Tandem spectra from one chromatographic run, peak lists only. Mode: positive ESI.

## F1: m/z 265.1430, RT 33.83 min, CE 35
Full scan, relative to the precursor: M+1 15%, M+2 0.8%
176.1174: 5%
188.0123: 2%
194.0156: 3%
202.1456: 2%
204.0766: 6%
218.0835: 6%
230.2208: 8%
236.0766: 6%
248.0346: 100%

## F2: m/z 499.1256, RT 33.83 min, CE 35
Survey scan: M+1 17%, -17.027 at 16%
360.9475: 4%
379.0468: 100%
391.1201: 15%
409.0741: 2%
481.3145: 4%

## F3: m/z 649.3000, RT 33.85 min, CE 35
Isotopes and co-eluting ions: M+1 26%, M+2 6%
188.1566: 28%
204.9906: 100%
344.0422: 2%
422.8173: 3%
578.0342: 3%
603.8715: 5%
605.1143: 7%
609.7187: 5%
617.8772: 4%
622.0561: 2%
631.4438: 3%
635.1170: 5%
637.3170: 5%
638.6502: 3%

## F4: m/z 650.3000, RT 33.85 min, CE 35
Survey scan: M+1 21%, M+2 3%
187.9928: 27%
188.9814: 9%
205.0711: 100%
206.0871: 34%
248.0786: 4%
362.7515: 5%
428.7650: 14%
440.3887: 5%
466.3760: 10%
470.9515: 5%
472.2384: 5%
484.0060: 7%
487.5378: 6%
494.3884: 13%
505.2777: 8%
519.7158: 9%
520.3553: 6%
527.5771: 4%
532.5690: 4%
541.3486: 8%
568.5546: 7%
584.4611: 4%
596.1362: 7%
597.7440: 11%
600.5591: 10%
601.9302: 19%
606.8097: 5%
621.3123: 16%
623.5426: 6%
628.5339: 11%
631.1508: 8%
636.2161: 33%
638.3296: 5%
640.8017: 6%
642.3846: 3%
644.3176: 5%

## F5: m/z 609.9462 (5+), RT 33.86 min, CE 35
336.0670: 3%
354.1508: 3%
382.2113: 5%
447.2097: 15%
448.1257: 4%
530.9923: 3%
556.0648: 15%
577.0190: 3%
581.1571: 3%
599.7767: 5%
629.9825: 4%
634.4550: 32%
658.2464: 6%
662.7642: 100%
663.8230: 8%
687.5543: 4%
701.7841: 12%
708.7142: 3%
724.5742: 11%
728.7927: 10%
733.0552: 3%
735.6220: 4%
740.5643: 5%
768.3881: 8%
774.6865: 3%
844.1489: 3%
1888.6688: 12%
1930.7611: 4%
1939.7137: 5%
1969.8268: 7%
1976.2072: 4%
1986.2836: 6%
1993.0315: 3%
1995.5165: 5%
1996.5822: 14%
1999.3699: 4%

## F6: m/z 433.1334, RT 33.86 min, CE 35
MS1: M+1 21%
126.9942: 100%
205.0829: 10%
253.0909: 6%
270.8680: 4%
284.7002: 3%
289.1511: 22%
306.9603: 37%
309.2590: 4%
311.3251: 3%
369.2844: 7%
371.3712: 46%
373.3378: 10%
387.3399: 4%
389.4174: 3%
396.6571: 2%
398.6990: 7%
407.7370: 2%
411.4991: 4%
415.1864: 5%
417.2174: 8%

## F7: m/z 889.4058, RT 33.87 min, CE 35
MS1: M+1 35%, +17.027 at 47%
285.2004: 4%
379.1007: 6%
402.1008: 7%
446.1083: 42%
463.0348: 19%
467.2716: 5%
471.3080: 20%
499.1805: 19%
500.2225: 9%
730.8733: 5%
731.5305: 14%
754.5095: 28%
767.4564: 13%
769.1712: 42%
801.9075: 67%
838.6404: 20%
847.7825: 100%
849.4991: 94%
853.9006: 43%
855.4562: 5%
859.0983: 6%
861.0246: 14%
867.3262: 74%
868.3620: 17%
873.6521: 16%
878.4681: 13%
879.4275: 56%

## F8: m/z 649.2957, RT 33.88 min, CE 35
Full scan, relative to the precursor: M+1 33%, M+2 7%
188.1225: 22%
205.1026: 100%
444.8094: 2%
469.3408: 2%
471.8384: 3%
473.4053: 2%
482.3256: 3%
486.5020: 3%
487.3167: 5%
495.2808: 3%
533.6744: 5%
540.4556: 2%
547.1915: 4%
563.6835: 4%
566.1833: 6%
582.7639: 2%
584.4711: 2%
596.7167: 6%
597.3557: 4%
601.4045: 3%
615.5681: 7%
617.4052: 13%
622.9340: 3%
625.4721: 11%
626.4077: 2%
628.0469: 2%
631.2092: 11%
634.5593: 2%
636.7603: 8%
640.7154: 32%

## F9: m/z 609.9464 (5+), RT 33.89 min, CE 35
336.1250: 6%
354.0052: 3%
382.0749: 9%
447.2462: 11%
448.2626: 3%
530.9307: 2%
555.9451: 12%
561.6898: 2%
576.8788: 3%
579.6516: 3%
581.1474: 3%
599.6502: 4%
630.1002: 7%
633.3633: 3%
634.4052: 26%
658.0984: 2%
658.7196: 8%
662.7746: 100%
664.2131: 2%
665.4070: 5%
687.5950: 6%
701.7217: 13%
707.7733: 2%
721.6004: 2%
724.2863: 11%
728.7429: 14%
732.9772: 4%
768.4816: 4%
774.6028: 9%
844.3315: 3%
1945.2369: 4%
1980.9757: 10%
1990.6986: 6%
1998.3595: 8%
1999.9255: 19%

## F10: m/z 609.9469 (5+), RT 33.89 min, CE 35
336.1782: 5%
382.0535: 8%
448.2995: 3%
495.1929: 5%
555.9230: 8%
556.7221: 5%
576.3781: 3%
577.4013: 4%
581.2219: 3%
583.0254: 3%
599.5371: 5%
633.9521: 4%
634.6024: 22%
658.4658: 12%
662.7422: 100%
663.3726: 3%
664.0009: 5%
665.2473: 5%
687.5058: 7%
699.4504: 5%
701.6769: 12%
707.9446: 6%
724.4055: 16%
728.8168: 20%
732.9003: 4%
768.5451: 6%
774.4995: 8%
843.9857: 3%
1924.5104: 4%
1932.6393: 3%
1938.7133: 3%
1982.6605: 3%
1987.1813: 3%
1989.3417: 8%
1993.0852: 4%
1994.0385: 9%

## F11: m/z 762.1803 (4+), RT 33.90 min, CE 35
382.1868: 8%
495.1683: 4%
593.3012: 4%
662.5967: 4%
696.5886: 5%
702.1026: 8%
703.8710: 6%
707.8706: 21%
724.4232: 5%
728.8165: 28%
740.8182: 11%
749.1730: 11%
750.0243: 4%
753.4359: 7%
774.3528: 12%
806.7311: 4%
807.6530: 26%
838.4258: 4%
839.7879: 14%
845.5017: 68%
877.7042: 13%
883.2776: 100%
916.1260: 5%
916.8361: 4%
935.3381: 26%
938.1025: 5%
961.6343: 6%
965.6229: 12%
971.1569: 16%
1957.9984: 5%
1984.7195: 4%
1989.3502: 46%
1992.8210: 6%
1993.9802: 7%
1998.4071: 5%
1999.4257: 20%

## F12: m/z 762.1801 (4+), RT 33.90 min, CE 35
382.2116: 9%
593.2599: 7%
703.9716: 9%
707.8017: 33%
708.5599: 8%
724.3513: 15%
728.8868: 26%
740.9953: 12%
749.4037: 14%
750.3891: 7%
753.4728: 14%
774.4545: 27%
807.5176: 20%
845.0882: 29%
845.7900: 37%
877.1714: 9%
877.9240: 12%
883.1826: 88%
883.8110: 40%
886.8833: 7%
916.2274: 8%
935.2646: 23%
965.8691: 8%
970.9214: 9%
971.6050: 24%
1882.6467: 6%
1907.9374: 100%
1924.7853: 6%
1944.7389: 28%
1950.1383: 11%
1953.6525: 12%
1969.2903: 69%
1972.8582: 49%
1979.0734: 12%
1979.7097: 33%
1992.0282: 34%

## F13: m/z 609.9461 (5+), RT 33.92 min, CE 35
336.1141: 4%
382.0769: 11%
447.1993: 10%
448.1929: 3%
495.2064: 4%
555.8156: 7%
579.6940: 3%
581.1969: 3%
599.6085: 6%
630.0174: 3%
633.7310: 3%
634.4704: 26%
658.3334: 8%
662.7140: 100%
664.1231: 4%
665.3123: 6%
687.4161: 4%
701.7079: 14%
707.6677: 4%
724.3382: 15%
728.7509: 15%
735.5422: 5%
753.6355: 3%
768.5834: 6%
774.3836: 8%
806.7849: 3%
1889.5702: 9%
1923.3601: 4%
1939.4252: 7%
1954.7655: 4%
1959.6342: 4%
1962.8666: 12%
1976.6461: 4%
1982.3021: 3%
1983.1361: 6%
1989.6381: 3%

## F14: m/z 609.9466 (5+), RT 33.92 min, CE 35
336.2239: 7%
354.1477: 3%
382.1133: 8%
448.2797: 3%
495.2630: 3%
531.0421: 6%
556.1791: 10%
561.6852: 3%
599.3925: 7%
634.4946: 33%
658.3789: 6%
662.8270: 100%
664.1215: 5%
665.5092: 5%
699.4918: 3%
701.8005: 17%
724.3614: 12%
725.0349: 3%
728.6650: 7%
729.3076: 5%
735.2262: 4%
768.4084: 4%
774.4276: 8%
844.2527: 3%
1878.4735: 3%
1911.6492: 3%
1914.3585: 3%
1964.7479: 19%
1981.7631: 6%
1982.6049: 7%
1984.2854: 12%
1984.9338: 4%
1988.5349: 8%
1989.9940: 8%
1992.8539: 5%
1998.3787: 3%

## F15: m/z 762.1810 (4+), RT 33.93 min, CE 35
382.0835: 11%
707.7122: 17%
708.4514: 7%
724.5225: 11%
728.8428: 26%
740.6475: 5%
749.4510: 15%
753.6548: 6%
774.4977: 14%
807.4883: 18%
840.1013: 6%
845.1110: 31%
845.8475: 35%
877.5178: 16%
883.3030: 100%
916.5908: 7%
935.1439: 16%
935.8018: 5%
938.2844: 6%
965.4497: 6%
971.2478: 20%
1902.6071: 11%
1908.4208: 42%
1917.3590: 10%
1932.7831: 26%
1940.9099: 24%
1946.0275: 7%
1954.9882: 39%
1964.7805: 5%
1978.6165: 38%
1985.7722: 10%
1992.8553: 49%
1994.7858: 10%
1996.1649: 30%
1998.2858: 7%
1999.9271: 27%

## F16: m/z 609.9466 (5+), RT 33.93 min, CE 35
336.2097: 5%
382.1752: 8%
447.1749: 19%
494.9795: 3%
555.8809: 10%
577.3887: 6%
581.0237: 6%
599.4240: 7%
634.4496: 33%
658.3764: 8%
662.6468: 100%
663.9161: 5%
665.2741: 4%
699.5042: 2%
701.7244: 14%
707.6696: 4%
724.2361: 16%
728.6625: 14%
732.8806: 4%
740.8055: 3%
768.4450: 8%
774.1985: 11%
807.2720: 3%
844.2441: 4%
1898.7159: 6%
1908.8668: 9%
1919.9325: 9%
1922.2245: 2%
1923.5719: 3%
1959.1652: 5%
1972.1213: 6%
1975.8430: 13%
1982.0006: 3%
1983.4132: 6%
1985.5417: 5%
1998.9894: 5%

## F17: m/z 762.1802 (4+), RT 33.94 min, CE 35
382.1485: 8%
592.8887: 8%
699.6977: 7%
701.5950: 7%
702.3163: 9%
704.1673: 12%
707.6641: 28%
708.3503: 8%
724.4694: 15%
728.8441: 29%
740.6448: 11%
749.2248: 11%
753.5684: 28%
774.4957: 30%
807.5252: 22%
839.8144: 13%
845.5351: 100%
877.1465: 8%
877.8345: 16%
883.1210: 87%
883.8547: 72%
935.1994: 20%
938.8286: 11%
965.7359: 12%
971.2664: 25%
972.1078: 10%
1895.2579: 13%
1908.3378: 27%
1916.6058: 33%
1947.3080: 8%
1950.1399: 12%
1968.9402: 28%
1970.8043: 32%
1974.0696: 40%
1986.3386: 10%
1996.6859: 8%

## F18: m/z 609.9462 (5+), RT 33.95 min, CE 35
336.2610: 6%
337.2007: 3%
354.2700: 3%
382.1725: 7%
448.1447: 2%
495.3362: 4%
555.8712: 9%
556.6412: 5%
561.9805: 3%
576.5056: 3%
579.9229: 3%
581.2485: 6%
599.6380: 4%
634.5213: 19%
658.4456: 7%
662.8199: 100%
664.1618: 4%
687.5851: 3%
701.8731: 14%
707.6866: 2%
724.4837: 17%
728.7282: 11%
768.4540: 5%
774.4450: 5%
844.1185: 4%
1851.7001: 2%
1927.1594: 6%
1935.6136: 5%
1960.9408: 4%
1963.3368: 16%
1966.0331: 8%
1967.6642: 7%
1979.1243: 4%
1982.6317: 14%
1993.4597: 5%
1996.4001: 6%

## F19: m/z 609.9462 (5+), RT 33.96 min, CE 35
336.1406: 3%
382.0738: 10%
447.1622: 21%
495.2391: 3%
531.1715: 3%
555.8510: 7%
556.5367: 4%
577.5511: 3%
581.2581: 3%
599.4213: 5%
634.4186: 24%
658.3912: 3%
662.6483: 100%
664.0531: 5%
665.3941: 6%
699.4351: 3%
701.6108: 14%
703.9114: 3%
707.7935: 5%
721.4554: 3%
724.3102: 12%
728.8393: 9%
735.2527: 3%
768.4878: 6%
774.3107: 8%
844.2433: 4%
1906.1901: 4%
1914.4733: 5%
1942.9889: 5%
1957.0760: 13%
1976.7288: 4%
1988.8368: 11%
1991.1125: 8%
1996.6903: 22%
1997.9749: 17%
1999.5138: 8%

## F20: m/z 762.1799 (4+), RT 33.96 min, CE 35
382.1093: 10%
701.8249: 8%
707.7236: 16%
708.3452: 4%
728.8718: 21%
735.3857: 5%
740.6274: 11%
744.7070: 5%
749.3495: 10%
774.3289: 16%
775.0491: 5%
807.5360: 19%
839.8450: 8%
844.2685: 11%
845.6971: 47%
865.2590: 4%
877.0038: 5%
877.6306: 9%
883.2598: 100%
916.7156: 5%
934.8504: 5%
935.6171: 17%
938.3693: 7%
961.6033: 4%
965.6758: 8%
971.0402: 10%
971.6655: 14%
1776.9850: 7%
1930.6993: 5%
1953.0398: 5%
1959.6989: 5%
1977.6940: 29%
1979.0172: 9%
1980.3983: 5%
1990.7327: 4%
1999.1627: 10%

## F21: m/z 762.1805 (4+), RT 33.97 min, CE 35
382.2332: 8%
696.7324: 6%
699.8230: 8%
701.5058: 9%
703.7236: 6%
707.9799: 23%
724.7780: 9%
728.6556: 13%
740.6414: 10%
749.5054: 12%
753.7606: 8%
774.6351: 8%
807.5535: 24%
839.7661: 26%
845.1546: 13%
845.8304: 54%
877.3680: 10%
878.0327: 9%
883.3574: 100%
935.1235: 17%
938.3818: 5%
971.3829: 18%
972.0837: 9%
1859.3229: 7%
1885.8088: 25%
1911.0828: 8%
1935.0266: 7%
1948.5417: 9%
1959.7015: 9%
1962.3346: 6%
1976.4026: 27%
1979.6594: 21%
1989.0276: 9%
1994.6199: 11%
1995.5734: 6%
1998.1833: 7%

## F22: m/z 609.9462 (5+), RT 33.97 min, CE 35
336.2043: 5%
337.3226: 3%
354.1296: 2%
382.1234: 7%
495.2264: 2%
531.0787: 3%
555.7707: 7%
556.6021: 4%
561.6437: 2%
581.1956: 4%
599.5945: 6%
630.3878: 4%
633.9608: 3%
634.6783: 18%
658.3282: 4%
658.9852: 4%
662.8730: 100%
665.8760: 2%
687.4605: 3%
699.7750: 2%
701.9195: 18%
707.4053: 3%
708.1352: 3%
724.4072: 13%
728.8096: 13%
729.4936: 3%
733.3337: 2%
736.2557: 2%
768.7073: 3%
774.6026: 6%
844.2993: 3%
1974.6688: 4%
1988.7660: 2%

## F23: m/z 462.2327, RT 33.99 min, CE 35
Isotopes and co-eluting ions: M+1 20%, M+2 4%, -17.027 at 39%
174.9928: 7%
193.0702: 3%
214.8438: 11%
245.2678: 3%
247.1324: 4%
253.2015: 3%
265.2272: 58%
279.3148: 5%
281.9286: 6%
285.2386: 8%
297.1317: 4%
306.0514: 3%
319.1008: 3%
323.3626: 3%
333.1761: 6%
335.9424: 5%
341.7737: 3%
350.3190: 9%
353.3957: 3%
355.8130: 4%
360.0480: 3%
361.0848: 5%
373.2850: 8%
381.3499: 4%
395.8478: 6%
401.1499: 4%
402.9449: 8%
409.2358: 17%
413.0581: 31%
427.3944: 31%
433.9594: 13%
442.0403: 10%
444.2180: 59%
444.8392: 100%
449.0520: 3%
453.0779: 25%

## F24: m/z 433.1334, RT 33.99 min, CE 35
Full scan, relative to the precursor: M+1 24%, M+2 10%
119.9284: 5%
126.9665: 100%
144.9150: 3%
162.9414: 2%
199.0797: 3%
205.1302: 4%
234.9442: 4%
266.9229: 4%
271.0867: 4%
289.1862: 31%
303.0090: 2%
307.0217: 36%
316.0877: 3%
331.4097: 3%
343.2377: 7%
362.3161: 4%
371.2373: 83%
372.1708: 4%
373.3276: 31%
375.7654: 3%
379.0974: 2%
381.4688: 13%
387.2700: 4%
389.4569: 8%
396.7305: 6%
397.4749: 3%
402.6720: 10%
407.9153: 27%
408.8425: 4%
413.4932: 3%
414.6797: 35%
415.3662: 13%
417.3549: 24%
418.6580: 16%
423.4078: 17%

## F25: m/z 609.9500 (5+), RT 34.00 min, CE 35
336.1630: 5%
382.1843: 7%
447.1747: 26%
448.2692: 5%
555.9003: 11%
599.7082: 6%
630.1928: 4%
634.3903: 21%
658.3408: 6%
662.7112: 100%
699.7372: 4%
701.8574: 15%
707.8083: 5%
724.1426: 18%
728.8070: 13%
768.4403: 7%
844.1564: 4%
1750.6335: 4%
1841.7365: 8%
1882.7390: 4%
1887.4872: 12%
1900.7365: 5%
1902.0979: 4%
1911.5126: 7%
1929.4557: 11%
1932.7074: 10%
1934.6663: 5%
1944.2888: 13%
1958.9208: 5%
1966.7760: 4%
1969.9335: 6%
1972.2074: 26%
1972.9089: 20%
1978.8411: 34%
1982.1998: 4%
1997.2678: 9%

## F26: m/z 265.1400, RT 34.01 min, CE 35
175.0561: 4%
193.0210: 3%
200.9342: 3%
203.1368: 7%
217.2277: 6%
219.0523: 3%
229.0548: 5%
235.0434: 5%
247.0541: 100%

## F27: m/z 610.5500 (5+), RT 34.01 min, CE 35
336.2327: 5%
337.3416: 4%
382.2049: 7%
448.2917: 8%
495.3497: 3%
531.0558: 9%
555.8395: 11%
556.7737: 8%
576.9539: 5%
581.1960: 8%
599.4750: 7%
630.0225: 5%
634.3845: 32%
658.1931: 10%
662.7796: 100%
663.5858: 10%
687.6501: 5%
701.8988: 23%
724.5712: 23%
728.7737: 13%
729.5549: 5%
733.0085: 4%
774.2906: 7%
1879.5769: 4%
1897.4368: 5%
1921.8971: 5%
1925.7867: 10%
1944.9110: 7%
1951.7292: 9%
1971.8312: 8%
1975.5419: 4%
1980.6366: 4%
1986.0002: 32%
1987.8187: 7%
1988.6688: 12%
1997.4529: 8%

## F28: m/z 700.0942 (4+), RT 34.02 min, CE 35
472.3876: 8%
480.9133: 8%
545.1266: 22%
593.5456: 11%
607.5292: 10%
666.5263: 15%
683.0059: 29%
687.1320: 11%
687.7532: 12%
688.7446: 80%
689.6498: 8%
691.5533: 9%
734.0804: 30%
735.3496: 54%
736.4658: 16%
798.7048: 21%
849.9054: 7%
855.4708: 41%
856.2913: 35%
884.3952: 16%
885.0376: 7%
902.6281: 15%
911.0906: 22%
919.7692: 32%
920.7073: 8%
960.5258: 7%
975.8482: 8%
1032.5598: 11%
1851.4529: 7%
1924.1398: 11%
1939.5035: 39%
1956.0372: 10%
1961.0333: 54%
1969.1208: 40%
1975.9091: 100%
1996.1707: 7%

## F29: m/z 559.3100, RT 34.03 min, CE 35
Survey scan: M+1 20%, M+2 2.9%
213.0705: 2%
232.2208: 2%
314.1369: 5%
328.1198: 17%
347.0560: 4%
399.1710: 47%
427.2055: 100%
541.2781: 7%
542.2953: 7%

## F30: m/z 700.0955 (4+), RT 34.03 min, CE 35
481.2034: 15%
544.9987: 16%
607.7332: 8%
613.8698: 9%
666.5828: 26%
682.7880: 37%
683.5722: 20%
687.4137: 33%
688.6129: 87%
689.2911: 39%
734.1978: 42%
735.4369: 55%
736.5583: 20%
798.7091: 19%
849.6985: 22%
855.6778: 100%
856.4879: 22%
878.8306: 12%
884.8125: 22%
910.8762: 17%
911.8708: 23%
919.6604: 41%
920.5315: 13%
1032.1177: 8%
1033.0472: 9%
1929.1312: 11%
1938.4064: 18%
1941.7423: 27%
1965.0487: 12%
1970.7377: 9%
1973.0116: 8%
1979.4467: 41%
1980.9762: 22%
1988.9747: 22%
1995.0797: 29%
1999.5295: 27%

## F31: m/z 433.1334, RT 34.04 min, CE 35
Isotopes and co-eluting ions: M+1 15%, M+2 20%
126.9678: 100%
158.1070: 2%
163.0373: 5%
166.1825: 7%
184.1089: 3%
188.2133: 2%
218.2057: 2%
235.1822: 4%
240.1864: 2%
249.1549: 4%
271.2272: 12%
289.0147: 19%
306.9590: 41%
329.1632: 4%
330.8928: 2%
336.3864: 3%
356.7319: 7%
357.9700: 3%
361.4163: 2%
369.3009: 4%
371.3387: 77%
373.3224: 12%
387.1283: 6%
389.8904: 3%
397.1958: 4%
403.8360: 4%
408.0883: 19%
412.6912: 15%
414.0040: 55%
415.3247: 40%
419.0131: 3%
424.2251: 19%
425.0242: 6%

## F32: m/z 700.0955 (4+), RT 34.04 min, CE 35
480.8279: 9%
544.8367: 5%
666.4561: 9%
682.7724: 19%
687.4823: 6%
688.6046: 40%
689.3289: 5%
734.2541: 10%
735.4328: 29%
736.5274: 7%
782.2467: 6%
798.6351: 8%
838.3309: 5%
849.9549: 10%
855.1390: 9%
855.7886: 31%
884.3378: 5%
885.1675: 7%
902.8458: 7%
911.7925: 5%
919.7632: 19%
960.5250: 5%
1906.1643: 14%
1917.8054: 6%
1919.7756: 20%
1922.8347: 12%
1942.6420: 8%
1953.1022: 8%
1956.1713: 28%
1958.2493: 14%
1959.9973: 100%
1961.2770: 5%
1974.5924: 6%
1978.3187: 6%
1993.3195: 5%
1997.6683: 67%

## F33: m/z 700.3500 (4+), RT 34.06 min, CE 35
480.7639: 12%
544.7733: 18%
545.4631: 9%
602.0396: 9%
666.5033: 34%
682.8841: 53%
683.6137: 12%
687.1664: 15%
688.6114: 100%
689.3365: 22%
734.0645: 31%
735.3491: 63%
736.5518: 11%
798.4506: 12%
799.3316: 15%
849.7674: 9%
855.6068: 78%
856.4499: 19%
902.4760: 10%
910.8350: 22%
919.7392: 30%
960.3992: 10%
1032.9868: 9%
1836.5939: 9%
1913.5291: 14%
1929.8910: 14%
1930.5038: 72%
1944.4070: 52%
1951.0558: 9%
1962.2968: 13%
1977.9047: 27%
1982.2809: 16%
1984.7054: 9%
1989.2389: 10%
1990.5834: 12%
1998.4784: 80%

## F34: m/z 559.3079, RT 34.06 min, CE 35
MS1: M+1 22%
213.1157: 3%
215.1200: 2%
314.0777: 5%
328.1565: 18%
347.1783: 4%
399.1908: 43%
427.1390: 100%
541.3032: 7%
542.3242: 7%

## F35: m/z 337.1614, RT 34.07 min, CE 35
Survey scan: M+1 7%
234.1253: 39%
251.9741: 100%
260.2537: 2%
319.2465: 62%

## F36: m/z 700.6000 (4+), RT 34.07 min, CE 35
544.9143: 23%
666.3489: 20%
667.1671: 19%
682.6102: 33%
683.5253: 23%
687.5797: 33%
688.6498: 100%
689.3449: 43%
691.3484: 19%
734.0892: 45%
735.3655: 95%
736.4824: 26%
798.4807: 17%
855.1766: 16%
855.7863: 83%
884.5287: 47%
902.7324: 21%
911.1546: 42%
919.7930: 52%
920.7203: 22%
960.5322: 17%
1032.2815: 28%
1939.4274: 28%
1940.8649: 38%
1942.2278: 18%
1944.8948: 28%
1955.8923: 40%
1957.1335: 18%
1971.5653: 51%
1975.6667: 19%
1977.7454: 73%
1979.2048: 82%
1983.3824: 21%
1986.2560: 18%
1992.9667: 39%
1997.1531: 20%

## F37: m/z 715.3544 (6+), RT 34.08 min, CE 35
504.4631: 33%
562.0362: 36%
594.0948: 14%
604.0325: 71%
620.5925: 32%
622.4103: 15%
638.0019: 39%
651.2305: 34%
744.8226: 19%
753.2888: 14%
756.2171: 45%
757.0258: 14%
787.6063: 17%
792.5073: 35%
793.5316: 39%
805.0599: 31%
842.1924: 48%
866.5234: 25%
869.3701: 30%
914.9460: 20%
920.4122: 13%
921.0855: 20%
926.8342: 13%
929.7756: 100%
955.9188: 18%
1011.1480: 16%
1898.8909: 32%
1922.4163: 67%
1928.4232: 14%
1935.7316: 22%
1949.7814: 52%
1981.4646: 67%
1985.0043: 16%
1988.7135: 30%
1990.1873: 29%
1992.2419: 99%

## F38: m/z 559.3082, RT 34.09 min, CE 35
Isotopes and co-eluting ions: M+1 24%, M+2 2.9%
215.1164: 2%
232.1873: 2%
314.1632: 5%
328.2354: 11%
347.1653: 5%
399.1795: 40%
427.1132: 100%
501.2594: 2%
541.3625: 6%
542.3021: 6%
549.5047: 3%

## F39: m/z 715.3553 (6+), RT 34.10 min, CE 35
504.6201: 55%
558.7961: 14%
561.9601: 56%
563.3023: 12%
594.2022: 22%
604.0617: 67%
620.2734: 28%
622.3392: 11%
637.8530: 30%
651.0952: 24%
744.7730: 19%
750.4756: 23%
756.2805: 70%
787.3004: 21%
792.4560: 45%
793.3250: 42%
794.0349: 12%
804.9363: 21%
842.1811: 69%
860.3923: 11%
866.3777: 16%
869.5289: 29%
914.5460: 14%
920.8044: 30%
926.7637: 20%
929.8049: 100%
930.7670: 17%
956.0103: 31%
956.6268: 42%
1805.8527: 11%
1946.7683: 23%
1968.4935: 13%
1970.3137: 17%
1983.4430: 21%
1984.2159: 43%
1986.2079: 12%

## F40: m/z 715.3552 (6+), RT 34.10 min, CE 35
504.5468: 43%
558.7563: 23%
561.7443: 38%
594.3319: 13%
603.9420: 38%
620.2111: 33%
622.4288: 9%
637.8770: 14%
651.1846: 26%
674.5352: 9%
744.5585: 11%
750.6687: 17%
756.2512: 39%
757.2518: 8%
787.2418: 16%
792.7750: 37%
793.7077: 10%
805.1076: 28%
813.2847: 8%
841.9590: 22%
842.5650: 22%
860.4087: 9%
866.1675: 13%
867.2507: 8%
869.3425: 17%
914.6119: 29%
920.7012: 35%
926.5832: 11%
929.7673: 100%
930.7797: 10%
956.1770: 41%
1940.3723: 8%
1951.2209: 13%
1968.9138: 12%
1989.0626: 11%
1997.2356: 43%

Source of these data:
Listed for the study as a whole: food metagenome, blank sample
Instrument: LTQ-FT (Thermo Fisher Scientific)
This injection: food: Tofu; organism: food metagenome
Project: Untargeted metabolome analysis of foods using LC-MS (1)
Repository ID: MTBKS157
